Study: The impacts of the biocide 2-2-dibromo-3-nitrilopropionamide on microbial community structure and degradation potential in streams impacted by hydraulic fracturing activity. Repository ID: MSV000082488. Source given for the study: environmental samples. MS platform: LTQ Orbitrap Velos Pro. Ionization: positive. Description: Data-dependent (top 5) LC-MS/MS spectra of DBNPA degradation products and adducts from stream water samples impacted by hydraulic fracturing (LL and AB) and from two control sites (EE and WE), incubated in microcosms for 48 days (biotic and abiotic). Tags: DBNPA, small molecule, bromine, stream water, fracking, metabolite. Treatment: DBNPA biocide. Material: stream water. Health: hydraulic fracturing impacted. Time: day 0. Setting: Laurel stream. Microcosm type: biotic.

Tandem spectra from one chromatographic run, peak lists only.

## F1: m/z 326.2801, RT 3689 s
Peak m/z = 100.1119 182.1540 182.1905 209.1648 210.1489 227.1754 294.2065 308.2697 309.2539 309.2737
abundance = 7 11 6 100 97 42 8 95 6 10

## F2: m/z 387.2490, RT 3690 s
Peak m/z = 338.2157 355.2228 356.2261 369.2383 370.2419
abundance = 19 5 26 13 100

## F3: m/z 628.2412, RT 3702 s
Peak m/z = 241.0399 251.1051 269.0712 325.1421 343.1082 417.1450 453.1221 509.1479 583.1854 595.4078
abundance = 21 39 23 27 26 36 27 26 100 29

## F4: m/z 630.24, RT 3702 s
Peak m/z = 251.1051 253.1023 271.0683 325.1418 345.1053 419.1419 455.1190 511.1456 529.1553 585.1825
abundance = 30 14 18 15 20 21 25 26 19 100

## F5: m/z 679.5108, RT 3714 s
Peak m/z = 209.1661 326.2820 336.2299 435.3356 436.3194 452.3621 562.3993 643.4940 661.5047
abundance = 4 4 8 17 4 7 5 6 100

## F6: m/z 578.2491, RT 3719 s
Peak m/z = 209.0572 233.0935 257.1375 269.0701 293.1146 301.0604 367.1514 459.1542 515.1801 533.1904
abundance = 50 22 25 30 51 22 34 77 100 60

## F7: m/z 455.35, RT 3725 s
Peak m/z = 209.1651 210.1490 210.1684 226.1916 227.1951 336.2285 337.2319 418.3260 436.3367 437.3396
abundance = 22 5 22 7 6 7 19 6 100 29

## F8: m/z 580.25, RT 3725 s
Peak m/z = 201.1125 211.0548 257.1386 271.0677 293.1153 405.1260 419.1412 461.1522 517.1786 535.1891
abundance = 31 32 52 50 31 31 31 100 98 59

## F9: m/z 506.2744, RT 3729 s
Peak m/z = 306.0775 384.0524 385.0553 412.0467 413.0504 413.1171 443.2085 443.3899 487.0936 488.0983
abundance = 27 15 7 45 24 10 100 9 16 16

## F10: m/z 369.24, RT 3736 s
Peak m/z = 210.1488 228.1594 242.1750 324.3259 337.2121 351.0692
abundance = 9 5 6 11 100 23

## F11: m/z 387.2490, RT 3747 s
Peak m/z = 337.2122 355.2228 369.2382
abundance = 28 30 100

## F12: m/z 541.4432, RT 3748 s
Peak m/z = 201.1023 260.9167 336.2134 450.5358 453.3433 459.4974 494.0621 496.1238 523.1134 532.6117
abundance = 100 6 6 6 66 5 5 6 52 5

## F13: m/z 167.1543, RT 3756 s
Peak m/z = 104.9476 122.0965 124.1121 125.1197 126.1278 138.1152 139.1230 150.1271 152.1313 167.1542
abundance = 5 22 34 5 46 11 100 7 6 7

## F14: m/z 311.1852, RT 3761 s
Peak m/z = 237.1123 255.1228 293.1749
abundance = 37 51 100

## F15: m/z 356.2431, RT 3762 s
Peak m/z = 132.0547 197.0581 206.2642 311.1855 312.1888 322.0344 327.0897 339.0608 339.2176 340.0449
abundance = 6 6 7 13 100 47 6 14 8 9

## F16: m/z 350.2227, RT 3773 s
Peak m/z = 204.1748 304.0242 322.0348 323.0381 350.2226
abundance = 68 12 100 6 14

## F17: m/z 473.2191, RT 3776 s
Peak m/z = 373.2867 391.2974 454.2168 455.2112
abundance = 93 49 6 100

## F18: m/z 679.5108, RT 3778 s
Peak m/z = 209.1660 326.2820 336.2298 435.3353 436.3192 452.3619 562.3989 643.4938 661.5045 662.5082
abundance = 5 6 11 21 6 12 8 8 100 15

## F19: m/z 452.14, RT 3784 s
Peak m/z = 209.1649 226.1914 268.2635 269.2668 336.2278 354.2394 355.2430 433.3176 434.3254 434.3488
abundance = 100 38 69 30 50 27 39 82 24 48

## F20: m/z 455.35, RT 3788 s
Peak m/z = 209.1650 210.1683 226.1915 227.1949 336.2283 337.2317 418.3260 436.3362 437.3392 455.3496
abundance = 18 18 5 6 6 17 6 100 15 6

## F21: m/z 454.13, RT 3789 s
Peak m/z = 209.1650 226.1916 336.2284 435.3332 436.3369
abundance = 14 6 13 100 4

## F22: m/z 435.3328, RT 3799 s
Peak m/z = 209.1649 210.1490 210.1682 226.1915 227.1948 335.2443 336.2281 337.2316 417.3224 418.3258
abundance = 25 17 7 51 13 6 100 44 37 21

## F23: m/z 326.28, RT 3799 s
Peak m/z = 100.1120 182.1537 199.2179 209.1649 210.1489 227.1756 294.2068 308.2696 309.2724
abundance = 7 7 4 93 91 39 6 100 5

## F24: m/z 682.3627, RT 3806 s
Peak m/z = 436.3368 437.3398 637.3059 663.5077 664.5106
abundance = 8 9 33 100 17

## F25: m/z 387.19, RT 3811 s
Peak m/z = 331.1304 337.2121 355.2228 369.2383
abundance = 100 15 14 49

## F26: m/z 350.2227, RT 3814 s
Peak m/z = 128.1434 129.1468 195.0918 196.0950 305.0273 322.0352 322.2287 323.0381 323.2310 350.2226
abundance = 57 16 21 10 10 13 5 100 11 47

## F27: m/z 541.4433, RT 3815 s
Peak m/z = 144.9109 201.1023 218.1467 286.8567 449.1115 453.3439 501.5438 523.1140 524.1177 524.1603
abundance = 6 100 7 5 5 33 6 59 5 6

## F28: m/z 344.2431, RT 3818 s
Peak m/z = 197.1173 209.1648 210.1684 215.1290 227.1756 265.8681 325.2958 326.2769 326.2905 331.1232
abundance = 100 64 11 7 28 10 13 6 7 7

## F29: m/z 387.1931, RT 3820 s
Peak m/z = 332.1339 337.2123 338.2156 355.2228 356.2262 369.2385 370.2419
abundance = 10 11 20 18 25 62 100

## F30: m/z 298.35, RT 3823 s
Peak m/z = 156.1906 158.8020 228.1744 229.1832 252.0566 253.1647 276.1715 289.0790 290.0817 298.3469
abundance = 1 1 1 2 1 1 1 11 1 100

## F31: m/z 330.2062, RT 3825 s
Peak m/z = 175.0153 202.0500 204.0443 220.0393 232.0392 248.0343 252.1464 275.0687 275.0821 303.0766
abundance = 13 52 10 20 53 33 37 19 12 100

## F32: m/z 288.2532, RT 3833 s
Peak m/z = 88.0756 106.0862 227.2005 270.2427
abundance = 12 82 100 12

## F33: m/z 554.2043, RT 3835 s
Peak m/z = 185.0133 241.0395 259.0507 269.0707 343.1073 361.0730 379.0842 453.1212 509.1465 509.4053
abundance = 15 14 11 100 45 12 12 16 44 38

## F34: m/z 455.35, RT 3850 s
Peak m/z = 209.1650 210.1489 210.1683 226.1914 227.1949 336.2283 337.2317 418.3260 436.3362 437.3393
abundance = 19 4 17 6 6 6 18 6 100 17

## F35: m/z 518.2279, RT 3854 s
Peak m/z = 149.0372 175.0525 177.0685 185.0140 219.0791 223.0740 233.0950 241.0402 269.0718 311.0824
abundance = 14 11 39 16 13 14 100 19 22 32

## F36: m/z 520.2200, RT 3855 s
Peak m/z = 177.0685 179.0657 187.0110 233.0950 235.0919 243.0374 271.0689 313.0793 345.1052 476.1475
abundance = 37 36 31 100 88 45 33 48 29 24

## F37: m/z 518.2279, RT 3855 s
Peak m/z = 149.0370 177.0684 185.0142 219.0794 223.0744 233.0950 241.0403 269.0716 311.0824 439.1181
abundance = 13 44 12 16 12 100 17 14 24 12

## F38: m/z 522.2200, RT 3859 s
Peak m/z = 151.0343 179.0656 233.0951 234.0985 235.0922 245.0349 273.0657 414.9260 503.3980 505.1049
abundance = 18 32 19 16 100 18 14 20 13 48

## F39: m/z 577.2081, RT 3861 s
Peak m/z = 532.0831 532.1553 550.0932 554.9168 559.1282
abundance = 100 12 4 8 4

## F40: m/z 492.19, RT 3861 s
Peak m/z = 177.0686 179.0656 187.0112 233.0951 235.0921 243.0374 271.0689 271.1548 313.0797 345.1062
abundance = 30 35 28 80 100 38 55 18 51 35

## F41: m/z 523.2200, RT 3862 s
Peak m/z = 400.9104 412.0469 414.9247 416.9241 430.0581 441.9369 477.0726 479.8114 495.0858 505.1054
abundance = 8 24 12 10 21 8 8 12 12 100

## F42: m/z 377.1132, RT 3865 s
Peak m/z = 321.0508 331.0715 349.0819
abundance = 14 20 100

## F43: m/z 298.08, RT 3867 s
Peak m/z = 93.0573 108.0444 288.0709 289.0789 290.0825
abundance = 5 9 12 100 9

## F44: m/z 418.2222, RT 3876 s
Peak m/z = 173.0962 191.1069 209.1651 233.1175 251.1280 305.1537 309.2537 323.1644 335.2443 383.1858
abundance = 16 34 7 21 100 8 5 8 13 5

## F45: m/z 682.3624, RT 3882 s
Peak m/z = 436.3367 437.3397 637.3058 663.5074 664.5104
abundance = 9 9 60 100 16

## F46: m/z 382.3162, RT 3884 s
Peak m/z = 103.0753 104.0787 175.1329 337.2585 338.3051
abundance = 100 5 32 12 7

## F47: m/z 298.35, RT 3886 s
Peak m/z = 93.0572 108.0444 289.0790 290.0824 298.3469
abundance = 2 4 43 3 100

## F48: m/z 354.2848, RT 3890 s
Peak m/z = 103.0753 175.1329 295.2815 309.1512 313.2921 331.3027 336.2281 337.2118 337.2587
abundance = 84 27 9 8 100 89 9 6 14

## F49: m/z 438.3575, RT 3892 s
Peak m/z = 210.1681 226.1915 227.1948 228.1982 337.2316 338.2344 410.0770 412.0815 419.3292 420.0975
abundance = 13 21 34 13 62 100 36 53 45 21

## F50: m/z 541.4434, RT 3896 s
Peak m/z = 201.1025 302.2776 327.2023 328.2053 365.7907 453.3444 495.3891 496.1244 496.3932 523.1133
abundance = 100 6 8 5 4 23 5 8 87 52

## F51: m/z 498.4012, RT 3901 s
Peak m/z = 190.2314 202.2299 231.8234 391.7470 411.1870 439.4314 453.3305 454.1721 454.3452 455.0320
abundance = 7 7 6 15 9 9 8 100 16 11

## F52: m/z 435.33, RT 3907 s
Peak m/z = 209.1661 210.1501 226.1926 228.1607 335.2462 336.2298 417.3246
abundance = 29 19 47 6 8 100 38

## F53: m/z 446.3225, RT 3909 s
Peak m/z = 298.2740 353.1876 391.1434 410.2905 428.3005
abundance = 5 10 15 5 100

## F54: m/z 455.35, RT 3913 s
Peak m/z = 209.1651 210.1491 210.1685 226.1916 227.1950 336.2286 337.2320 418.3264 436.3366 437.3396
abundance = 19 4 20 7 5 6 18 6 100 24

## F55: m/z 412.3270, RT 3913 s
Peak m/z = 103.0753 175.1330 337.2587 341.0912 367.0929 382.3163 384.0504 394.0824 394.4037 395.0663
abundance = 77 25 20 7 13 38 33 25 10 100

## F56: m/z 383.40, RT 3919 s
Peak m/z = 103.0752 185.9553 242.1750 243.0640 338.3059 351.0688 356.0555 365.3203 374.2908 374.7920
abundance = 13 14 59 100 20 11 81 72 35 18

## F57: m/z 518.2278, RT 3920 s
Peak m/z = 213.0548 333.0757 409.1073 439.1165 440.1011 473.2963 501.1337
abundance = 6 10 5 100 14 10 33

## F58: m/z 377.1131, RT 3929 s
Peak m/z = 321.0507 331.0713 349.0818
abundance = 14 19 100

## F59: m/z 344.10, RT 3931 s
Peak m/z = 108.0444 209.1649 210.1682 227.1755 228.1792 265.8686 298.0702 325.2959 326.2789 335.0918
abundance = 18 100 13 45 5 7 6 12 11 6

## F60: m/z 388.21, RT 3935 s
Peak m/z = 337.2122 338.2156 355.2227 356.2262 369.2385 370.2419
abundance = 11 21 18 27 61 100

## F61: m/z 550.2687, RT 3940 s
Peak m/z = 201.1022 393.0863 449.1491 505.2118 532.1503
abundance = 6 12 100 32 5

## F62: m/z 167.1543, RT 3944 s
Peak m/z = 98.0965 122.0965 124.1121 126.1278 138.1152 139.1230 149.0967 150.1279 152.1306 167.1543
abundance = 6 32 17 52 11 100 5 5 7 5

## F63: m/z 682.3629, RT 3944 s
Peak m/z = 436.3369 437.3397 581.2432 637.3059 663.5075 664.5102
abundance = 6 7 7 100 66 12

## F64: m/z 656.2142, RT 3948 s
Peak m/z = 353.1885 555.1312 596.5272 600.2610 611.1600 633.8881
abundance = 9 14 23 8 100 8

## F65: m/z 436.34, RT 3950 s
Peak m/z = 209.1650 210.1490 210.1683 226.1916 227.1949 335.2443 336.2283 337.2318 417.3226 418.3260
abundance = 26 17 6 50 13 6 100 39 38 20

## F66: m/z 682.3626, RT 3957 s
Peak m/z = 437.3393 582.2468 637.3059 638.3091 664.5106 665.5142 666.5073
abundance = 6 5 9 100 71 8 5

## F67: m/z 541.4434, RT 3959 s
Peak m/z = 201.1031 279.8564 399.6748 453.3450 455.3529 496.1231 514.0776 523.1158 526.0453 530.2471
abundance = 100 5 5 39 16 9 4 39 5 4

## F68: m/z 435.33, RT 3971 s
Peak m/z = 209.1660 210.1500 226.1926 228.1606 335.2461 336.2297 417.3245
abundance = 28 18 45 6 7 100 38

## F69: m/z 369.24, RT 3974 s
Peak m/z = 210.1489 228.1595 242.1753 337.2123 351.0694
abundance = 8 4 6 100 27

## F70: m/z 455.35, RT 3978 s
Peak m/z = 209.1650 210.1488 210.1683 226.1914 227.1949 336.2283 337.2317 418.3260 436.3361 437.3392
abundance = 18 4 19 6 6 7 17 6 100 18

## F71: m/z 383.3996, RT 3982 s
Peak m/z = 242.1751 243.0639 337.1900 356.0558 365.3203
abundance = 16 100 5 10 12

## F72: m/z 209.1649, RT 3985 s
Peak m/z = 96.0808 100.1121 110.0600 127.0867 139.0867 192.1383
abundance = 6 94 10 62 100 7

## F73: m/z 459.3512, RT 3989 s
Peak m/z = 423.3307 441.3412 442.3445 459.3518
abundance = 2 26 8 100

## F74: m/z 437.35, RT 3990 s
Peak m/z = 209.1649 210.1683 211.1522 226.1915 227.1949 336.2282 337.2317 338.2345 418.3260 419.3289
abundance = 17 20 13 32 40 29 100 56 37 30

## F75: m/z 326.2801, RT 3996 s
Peak m/z = 100.1121 182.1539 182.1904 199.2166 209.1649 210.1489 227.1754 294.2053 308.2696 309.2736
abundance = 7 9 5 7 100 97 49 5 100 6

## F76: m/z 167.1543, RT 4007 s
Peak m/z = 98.0963 122.0965 124.1122 126.1278 133.0632 138.1151 139.1230 149.1324 150.1277 167.1540
abundance = 8 100 28 50 4 8 85 6 18 10

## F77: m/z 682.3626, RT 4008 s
Peak m/z = 581.2426 637.3049 638.3085 663.5068 664.5096
abundance = 11 100 6 22 7

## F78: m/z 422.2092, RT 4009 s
Peak m/z = 227.2007 376.2888 377.1135 377.2895 377.3263 394.0819 404.1981 405.3202
abundance = 7 4 20 16 100 5 28 20

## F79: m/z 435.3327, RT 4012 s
Peak m/z = 209.1649 210.1489 210.1682 226.1915 227.1949 326.2803 336.2282 337.2317 417.3224 418.3260
abundance = 26 18 7 50 13 5 100 46 37 24

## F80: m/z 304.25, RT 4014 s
Peak m/z = 204.0445 205.0475 220.0393 221.0427 232.0393 233.0427 248.0346 276.0291 276.0486 277.0328
abundance = 50 11 71 8 100 22 33 92 38 17

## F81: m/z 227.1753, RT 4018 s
Peak m/z = 100.1121 173.1201 210.1683
abundance = 5 10 100

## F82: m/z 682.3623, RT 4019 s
Peak m/z = 436.3377 437.3397 637.3048 638.3094 662.5068 664.5102 665.5152
abundance = 4 8 8 94 5 100 11

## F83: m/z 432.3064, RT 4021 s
Peak m/z = 267.1227 320.9196 322.9165 351.2006 369.2639 387.0908 387.1769 387.1956 414.0803 418.0873
abundance = 22 45 21 10 10 22 47 100 60 38

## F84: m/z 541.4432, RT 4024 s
Peak m/z = 201.1025 230.8740 247.0909 261.0450 308.8805 405.7433 453.3440 454.3475 455.3499 523.1138
abundance = 100 4 4 4 4 5 30 26 78 53

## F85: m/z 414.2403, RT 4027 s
Peak m/z = 213.0546 229.0498 249.1122 313.1201 369.0789 369.1827 396.0699 396.1269 396.4198
abundance = 5 9 12 8 8 100 12 10 21

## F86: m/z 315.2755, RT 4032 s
Peak m/z = 175.0155 187.1118 227.1746 229.0622 231.0780 233.1270 259.0731 269.1897
abundance = 74 100 9 4 30 9 46 18

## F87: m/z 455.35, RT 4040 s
Peak m/z = 209.1649 210.1488 210.1682 226.1914 227.1949 336.2283 337.2317 418.3259 436.3361 437.3392
abundance = 19 4 18 6 6 6 19 6 100 17

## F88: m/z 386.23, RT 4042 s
Peak m/z = 245.0592 246.0634 341.2182 350.0660 367.3371 368.0766 368.2269 368.3138 368.3887 372.0732
abundance = 10 12 13 10 8 76 6 8 100 7

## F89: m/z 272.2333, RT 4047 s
Peak m/z = 86.0881 87.9199 88.9947 95.8733 168.9037 191.0685 215.0687 229.0957 255.1697 257.0801
abundance = 6 5 6 5 6 6 15 100 16 10

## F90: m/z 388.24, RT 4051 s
Peak m/z = 338.2155 355.2226 356.2261 369.2382 370.2419
abundance = 20 5 28 11 100

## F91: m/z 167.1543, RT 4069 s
Peak m/z = 122.0965 124.1121 126.1278 139.1230 150.1278 167.1545
abundance = 100 15 26 53 18 6

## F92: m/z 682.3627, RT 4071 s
Peak m/z = 436.3363 437.3394 581.2430 637.3054 663.5069 664.5100
abundance = 10 10 6 98 100 19

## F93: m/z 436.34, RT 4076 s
Peak m/z = 209.1650 210.1490 210.1683 226.1915 227.1949 335.2444 336.2282 337.2317 417.3224 418.3260
abundance = 25 18 7 52 14 5 100 47 34 23

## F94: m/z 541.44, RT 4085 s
Peak m/z = 201.1023 453.3437 454.3473 455.3502 523.1135
abundance = 17 12 30 100 8

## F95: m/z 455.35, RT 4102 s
Peak m/z = 209.1649 210.1682 211.1522 226.1914 227.1948 336.2283 337.2316 418.3259 436.3362 437.3392
abundance = 20 20 4 7 6 6 19 6 100 26

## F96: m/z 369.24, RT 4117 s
Peak m/z = 210.1489 228.1596 242.1751 337.2122 351.0694
abundance = 8 5 6 100 26

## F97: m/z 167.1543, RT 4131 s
Peak m/z = 112.1124 122.0965 124.1121 126.1278 139.1231 150.1278
abundance = 4 100 17 30 59 17

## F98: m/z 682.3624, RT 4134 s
Peak m/z = 436.3368 437.3399 637.3057 663.5076 664.5105
abundance = 9 9 20 100 16

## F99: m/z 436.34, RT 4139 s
Peak m/z = 209.1649 210.1490 210.1683 211.1524 226.1915 227.1949 336.2282 337.2317 417.3224 418.3259
abundance = 25 19 8 6 51 17 100 59 32 26

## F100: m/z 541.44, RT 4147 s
Peak m/z = 201.1025 453.3457 454.3473 455.3502 523.1139
abundance = 13 6 33 100 9

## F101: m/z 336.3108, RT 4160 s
Peak m/z = 209.1649 210.1488 228.1594 291.2530
abundance = 100 10 23 39

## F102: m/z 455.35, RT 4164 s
Peak m/z = 209.1649 210.1683 211.1522 226.1915 227.1949 336.2283 337.2316 418.3259 436.3365 437.3393
abundance = 26 26 6 8 8 7 23 7 100 56

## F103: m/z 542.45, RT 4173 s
Peak m/z = 139.8950 171.8412 201.1032 202.1075 209.1659 268.8669 454.3479 455.3521 456.3541 524.1231
abundance = 6 7 11 11 7 6 31 49 100 9

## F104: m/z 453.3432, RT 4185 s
Peak m/z = 209.1664 210.1504 226.1930 336.2304 417.3256 435.3361 436.3394 453.3468
abundance = 21 7 10 21 5 100 22 7

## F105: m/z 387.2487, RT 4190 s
Peak m/z = 337.2122 355.2229 369.2383
abundance = 22 29 100

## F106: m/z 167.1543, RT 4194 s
Peak m/z = 122.0965 124.1121 126.1278 138.1153 139.1230 150.1278 167.1543
abundance = 100 25 43 6 83 21 6

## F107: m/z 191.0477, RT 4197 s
Peak m/z = 90.9801 116.9956 119.0114 129.9587 144.9821 145.0272 145.9900 163.0377 175.0488 183.9048
abundance = 5 8 13 9 14 20 85 16 100 5

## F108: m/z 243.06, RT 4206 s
Peak m/z = 169.0270 187.0377 197.0331 197.0583 211.1531 215.0689 224.9934 225.0645 225.9774
abundance = 44 95 35 76 4 13 7 100 17

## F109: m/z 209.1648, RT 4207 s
Peak m/z = 96.0806 100.1121 110.0600 127.0867 139.0867 192.1385
abundance = 6 100 8 56 92 4

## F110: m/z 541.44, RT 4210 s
Peak m/z = 201.1023 453.3434 454.3472 455.3500 523.1132
abundance = 17 11 33 100 10

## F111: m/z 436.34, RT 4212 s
Peak m/z = 209.1649 210.1489 210.1682 211.1524 226.1915 227.1948 336.2282 337.2316 417.3224 418.3258
abundance = 26 19 9 6 54 16 100 60 33 30

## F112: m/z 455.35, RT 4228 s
Peak m/z = 209.1649 210.1488 210.1682 226.1914 227.1948 336.2285 337.2316 418.3260 436.3364 437.3392
abundance = 25 6 24 7 7 7 19 6 100 45

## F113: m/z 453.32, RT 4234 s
Peak m/z = 209.1652 210.1492 226.1918 336.2286 435.3335
abundance = 13 4 7 13 100

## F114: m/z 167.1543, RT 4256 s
Peak m/z = 98.0961 122.0965 124.1122 126.1277 138.1150 139.1230 150.1278 152.1310 167.1546
abundance = 5 100 15 40 9 79 17 5 7

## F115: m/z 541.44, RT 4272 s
Peak m/z = 201.1024 453.3436 454.3470 455.3499 523.1140
abundance = 28 13 32 100 14

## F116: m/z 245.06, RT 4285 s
Peak m/z = 171.0225 189.0330 199.0285 199.0538 199.9619 209.1650 217.0641 226.9882 227.0600 227.9731
abundance = 41 91 37 75 7 5 11 4 100 6

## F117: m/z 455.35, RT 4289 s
Peak m/z = 209.1649 210.1682 226.1914 227.1948 336.2282 337.2317 338.2344 418.3259 436.3364 437.3393
abundance = 25 26 9 8 9 23 7 6 100 69

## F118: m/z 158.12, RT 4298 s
Peak m/z = 113.0598 114.0914 140.1071
abundance = 11 33 100
